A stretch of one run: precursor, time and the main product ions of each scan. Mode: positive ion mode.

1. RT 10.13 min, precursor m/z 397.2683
strong (>30%): 378.2901 378.7908
medium (5-30%): 341.2362 379.2908 223.0483 359.2459 323.2250 112.0283 149.0128 360.2499
weak (<5%): 130.9995 342.2374 245.1582 341.2967

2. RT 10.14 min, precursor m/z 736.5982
strong (>30%): 381.3010 382.3023
medium (5-30%): 378.2908 557.4443 557.9467 378.7920
weak (<5%): 558.4467 379.2932 383.3031 381.9399 245.1599

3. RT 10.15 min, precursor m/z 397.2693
strong (>30%): 378.2890 378.7900
medium (5-30%): 359.2473 341.2368 131.0012 379.2909 323.2270 112.0286 324.2296
weak (<5%): 223.0481 387.7939 149.0108 380.2875 342.2332

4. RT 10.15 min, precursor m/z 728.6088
strong (>30%): 549.4543 370.2976 549.9535 237.1668 685.4389 399.2930 550.4548 550.9525 370.8005
medium (5-30%): 371.2983 686.4458 400.2927 341.3066 551.4597

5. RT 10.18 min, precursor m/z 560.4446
strong (>30%): 378.2892 378.7901 557.9428 245.1579 557.4404
medium (5-30%): 379.2929 415.2705 558.4457 341.2374 112.0289 223.0495 359.2477 323.2245 387.2960

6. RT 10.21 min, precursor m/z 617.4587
strong (>30%): 617.4626
medium (5-30%): 256.2654 359.3177 257.2651 615.4433 341.2419 615.5842 341.2962 527.2276 116.0553 236.1189 262.9125 541.7827 600.4575

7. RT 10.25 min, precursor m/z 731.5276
strong (>30%): 557.4448 378.2888 245.1587 557.9449
medium (5-30%): 731.5295 549.4525 184.0729 112.0272 378.7951 370.2990 549.9587 415.2744 371.2937 371.8093

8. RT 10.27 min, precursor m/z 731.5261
strong (>30%): 557.4438 378.2879 731.5176 557.9431
medium (5-30%): 245.1588 370.2988 184.0735 550.4522 223.0523 399.2961 686.4359 254.1569 687.4456 370.7993

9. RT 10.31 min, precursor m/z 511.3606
strong (>30%): 511.3592
medium (5-30%): 465.2471 509.3312 466.2539 484.2720 467.2514 381.2970 359.2496 483.2513 342.2538 378.2965 509.3776 397.7745 332.2041

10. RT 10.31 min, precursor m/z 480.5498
strong (>30%): 480.5476 443.2707
medium (5-30%): 323.2276 359.2474 341.2346 397.2620 461.2695 381.2966 242.2863 439.1414 444.2708 196.9961 112.9906 379.1694

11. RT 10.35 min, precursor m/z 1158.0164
strong (>30%): 494.5629 495.5689
medium (5-30%): 496.5676 443.2677 1158.0118 397.2614 471.7573 480.5471 381.2978

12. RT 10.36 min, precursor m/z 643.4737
strong (>30%): 643.4728
medium (5-30%): 240.9166 283.2582 489.1573
weak (<5%): 359.2516 527.1999 268.1371 595.2039 288.9187 220.9332 640.4078 641.5121 471.1812 222.9072

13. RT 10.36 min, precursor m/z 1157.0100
strong (>30%): 494.5637 495.5655
medium (5-30%): 496.5683 1157.0162 443.2543 559.7633 800.8899 942.0713 801.5696 803.0104

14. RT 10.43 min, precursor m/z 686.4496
strong (>30%): 686.4499
medium (5-30%): 106.9516 545.4546 682.4896 683.5499 372.8531
weak (<5%): 524.4625 164.0135

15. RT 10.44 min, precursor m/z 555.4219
strong (>30%): 555.4188 378.2896
medium (5-30%): 146.9602 552.8738 553.4317 112.0302 553.2551 378.7988 517.2078

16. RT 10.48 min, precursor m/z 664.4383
strong (>30%): 664.4359
medium (5-30%): 495.2683 523.4767 551.3398 661.4136
weak (<5%): 439.2106 496.2682 662.4653 524.4692 607.4020 211.2023 381.3015 608.3862 522.4805

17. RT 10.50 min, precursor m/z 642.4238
strong (>30%): 642.4234
weak (<5%): 471.0944 580.7830 311.0544 369.2219 284.0638 511.8021 285.2454 200.9323 392.8601 133.0818 598.8046 322.8640 414.8357

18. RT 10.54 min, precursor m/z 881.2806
strong (>30%): 471.1039 473.1024
medium (5-30%): 472.1088 172.1145 474.1068 475.0971 173.1141
weak (<5%): 477.0927 288.0354 476.1140 174.1092 470.9804 286.0388 287.0432

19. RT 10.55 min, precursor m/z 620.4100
strong (>30%): 620.4123
medium (5-30%): 617.4683 618.4622
weak (<5%): 124.1086 618.4072 617.5636

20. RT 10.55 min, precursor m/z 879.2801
strong (>30%): 471.1063 473.1013 472.1066
medium (5-30%): 172.1164 474.1031 475.0942 116.0517 286.0348 174.1212
weak (<5%): 346.2245 381.3062 472.1874 796.6818 476.1174

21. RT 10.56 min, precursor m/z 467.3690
strong (>30%): 467.3735 172.1173
medium (5-30%): 116.0510 291.9100 286.0397 398.7711 405.1683 465.3121 284.0223

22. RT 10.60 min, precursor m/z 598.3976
strong (>30%): 598.3962
weak (<5%): 116.0688 596.5028 133.0954 359.2924 595.5044 595.8936 209.9957 226.9483 324.2722 312.1139 559.7681 115.0911 595.3389

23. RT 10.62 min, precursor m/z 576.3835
strong (>30%): 576.3828
medium (5-30%): 116.0485
weak (<5%): 537.3788 372.1653 522.1097 446.2422 322.8598 524.3433 516.3412 234.2670 300.8860 308.9082 528.8315 540.3478

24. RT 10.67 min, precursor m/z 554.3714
strong (>30%): 554.3720
weak (<5%): 552.6226 552.3848 308.9079 535.5835 551.6379 129.9909 543.8731 552.3401 312.8756 551.8865

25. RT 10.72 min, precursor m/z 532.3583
strong (>30%): 532.3579
medium (5-30%): 529.4067 329.2350
weak (<5%): 449.2646 524.3763 529.4891 294.1840 465.2835 133.0845 330.2344 521.8697 466.2212 453.1841 465.2235

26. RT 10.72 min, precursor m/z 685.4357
strong (>30%): 685.4358
medium (5-30%): 329.2392 683.4315 532.3513
weak (<5%): 323.2223 532.8716 341.2285

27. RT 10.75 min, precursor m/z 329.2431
strong (>30%): 329.2426
medium (5-30%): 286.2775 304.2946 287.2836 327.3755 240.2767
weak (<5%): 289.1505 327.1946 285.2803

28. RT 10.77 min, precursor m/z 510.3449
strong (>30%): 510.3445
weak (<5%): 473.0883 101.0324 469.3614 210.9616 226.9462 489.3922 507.3369 487.3871

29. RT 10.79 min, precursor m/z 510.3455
strong (>30%): 510.3448
weak (<5%): 482.7840 155.1005 302.8874 462.9958 331.8891 372.1646 508.2962 329.2525 265.2693 270.3229 507.8639 507.3254

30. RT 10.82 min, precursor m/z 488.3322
strong (>30%): 488.3327
weak (<5%): 177.1209 485.8212 315.1859 445.8784 455.3895 377.9156 444.8938 485.3299 351.6998 280.9065 222.9126 308.9071 330.8987

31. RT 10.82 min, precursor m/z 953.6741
strong (>30%): 953.6746
medium (5-30%): 496.5271 553.4077 494.5532 495.5674

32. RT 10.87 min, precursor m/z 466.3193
strong (>30%): 466.3182
medium (5-30%): 329.2376 425.1548 464.3106 396.2485 423.3001 172.1123

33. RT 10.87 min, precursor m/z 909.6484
strong (>30%): 909.6443
weak (<5%): 312.1845 494.5717 562.3973 401.3363 649.7153 822.0494 283.0114 906.6556

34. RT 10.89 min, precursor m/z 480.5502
strong (>30%): 480.5505
medium (5-30%): 478.3174 285.2826 461.4744 439.1198 155.9086 352.2704 240.8818 341.2379 125.1291 300.8912 290.1359 153.0540 371.1566

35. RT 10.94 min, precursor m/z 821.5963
strong (>30%): 821.5920
medium (5-30%): 757.5510 812.8956 685.4375 756.5317 146.9817 495.4546

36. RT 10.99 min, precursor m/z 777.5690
strong (>30%): 777.5648
medium (5-30%): 391.2874 220.9448 162.9518 279.1577 146.9788
weak (<5%): 393.2946 413.2618 775.5474 414.2722 599.5124

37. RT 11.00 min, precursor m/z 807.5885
strong (>30%): 413.2649 414.2688
medium (5-30%): 301.1403 415.2748 807.5894 171.0039 417.2598 189.0120 416.2782 302.1414
weak (<5%): 191.0324 419.3457 205.2564 183.9123

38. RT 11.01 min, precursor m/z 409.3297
strong (>30%): 409.3300
medium (5-30%): 407.3235 301.1388
weak (<5%): 406.3159 351.2657 131.0056 387.2742 406.8316 371.1567 379.1312 369.2683 243.9260 301.1837 141.0258

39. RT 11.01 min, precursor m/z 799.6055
strong (>30%): 413.2672
medium (5-30%): 414.2697 409.3297 410.3304 301.1418
weak (<5%): 411.3368 302.1449 415.2722

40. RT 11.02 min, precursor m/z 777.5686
strong (>30%): 777.5712
medium (5-30%): 413.2686
weak (<5%): 758.5570 393.2993 385.2360 135.1141 774.6202 406.7292 163.1476 391.2799 388.8618 184.0735 413.2305 301.1507

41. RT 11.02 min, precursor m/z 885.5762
strong (>30%): 495.3017 494.5663 496.3016 495.5695
medium (5-30%): 413.2667 414.2695 496.5663 885.5737
weak (<5%): 497.3080 414.2030 226.9487 409.6783 502.1796 498.8902

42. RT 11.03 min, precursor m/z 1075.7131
strong (>30%): 685.4327 686.4379 413.2629
medium (5-30%): 1075.7260 687.4400 414.2699 1071.7690 1073.7144 858.1431 1072.6226 301.1400 415.2824
weak (<5%): 687.3351 409.3337

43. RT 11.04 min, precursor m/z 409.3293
strong (>30%): 409.3305
medium (5-30%): 406.3193
weak (<5%): 388.2859 109.1022 407.3139 131.0020 301.1538 255.2008 162.1307 353.2726 337.0939 370.2688 406.8247

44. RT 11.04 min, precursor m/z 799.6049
strong (>30%): 413.2674
medium (5-30%): 414.2694 409.3299 301.1401 410.3326
weak (<5%): 189.0213 411.3423 302.1479 301.1763 415.2673 391.2737 171.0036

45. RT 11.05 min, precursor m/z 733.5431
strong (>30%): 733.5465
medium (5-30%): 184.0739 577.5197 730.5700
weak (<5%): 400.2025 246.1333 729.5820 392.2856 413.2745 652.7100 419.2874 391.2762

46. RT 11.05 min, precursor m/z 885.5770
strong (>30%): 494.5646 495.2984 495.5687
medium (5-30%): 496.3061 414.2609 496.5717 413.2680 885.5742 415.2910 226.9505 498.8895 881.5910 430.9059 497.3131

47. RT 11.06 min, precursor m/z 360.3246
strong (>30%): 360.3263
medium (5-30%): 226.9550

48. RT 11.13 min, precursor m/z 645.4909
strong (>30%): 645.4905
medium (5-30%): 643.4122 312.8819 299.2588 350.2455 630.2165 136.9999
weak (<5%): 98.1016 373.1566 642.5929 158.9636 507.4284 300.2612 580.7469

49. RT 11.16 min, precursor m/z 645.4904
strong (>30%): 645.4919
weak (<5%): 642.9053 240.9203 330.8942 308.9156 109.1035 299.2556 445.4253 243.0977 570.3497 252.1317 642.4149 172.1190 508.4738

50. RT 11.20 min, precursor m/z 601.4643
strong (>30%): 601.4642
medium (5-30%): 599.4658
weak (<5%): 598.4048 371.3608 322.8970 528.8166 382.8456 456.8584 599.8785 226.9545 262.8877

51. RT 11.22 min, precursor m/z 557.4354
strong (>30%): 557.4401
medium (5-30%): 220.9314 532.3622 531.3074 554.3616 422.8401 555.3763
weak (<5%): 512.8580

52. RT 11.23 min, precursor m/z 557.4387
strong (>30%): 557.4399
medium (5-30%): 284.3016 444.8815 262.9142 240.9240 508.8023
weak (<5%): 554.8696 466.8525 222.9094 555.4414

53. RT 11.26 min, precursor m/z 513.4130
strong (>30%): 513.4118
medium (5-30%): 510.8438 511.8317 510.3433 381.2940 192.0842 307.6758 129.9869 422.8063 472.1104
weak (<5%): 226.9521

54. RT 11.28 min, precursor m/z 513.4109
strong (>30%): 513.4124
medium (5-30%): 510.3407
weak (<5%): 107.9846 364.8217 109.9797 511.3963 450.8208 240.9188 511.3390 423.8330 440.2389 471.0940 492.5593

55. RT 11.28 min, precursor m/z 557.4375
strong (>30%): 557.4391
medium (5-30%): 554.3935 240.9207 222.9088 308.9065 478.7901 555.3553 288.9232 444.8874 322.8633 446.8878
weak (<5%): 330.8878 466.8662 376.8947

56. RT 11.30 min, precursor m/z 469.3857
strong (>30%): 469.3874 172.1143
medium (5-30%): 466.8207 116.0522 129.9833 286.0434 466.5344 156.1375 260.0041 467.3098 467.8181 128.1424
weak (<5%): 467.5023 265.9610

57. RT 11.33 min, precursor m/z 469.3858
strong (>30%): 469.3870
medium (5-30%): 172.1133 173.1169 467.3276 129.9850
weak (<5%): 136.0611 466.5266 197.9755 226.9599 116.0512

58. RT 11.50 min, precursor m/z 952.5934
strong (>30%): 884.6093 885.6099
medium (5-30%): 952.5953 886.6083 906.5782 907.5910 719.7776 887.6159 734.1582
weak (<5%): 381.2474 726.5496 906.7518 641.4647 884.8971

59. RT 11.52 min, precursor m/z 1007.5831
strong (>30%): 939.5924 940.5966
medium (5-30%): 1007.5792 941.6055 937.5779 939.7591 940.7238 337.1368 885.6408 942.6175 938.5502 1005.5482 942.7266 943.5884

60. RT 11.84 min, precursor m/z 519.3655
strong (>30%): 519.3625
medium (5-30%): 517.3666 516.3561 517.4763 487.4893 517.3220 505.5032 381.2984
weak (<5%): 407.2406

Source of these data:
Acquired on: maXis
Clinical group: chronic periodontitis
Time: month 3 (visit 3)
Method: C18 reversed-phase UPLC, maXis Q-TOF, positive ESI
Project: Periodontitis
Repository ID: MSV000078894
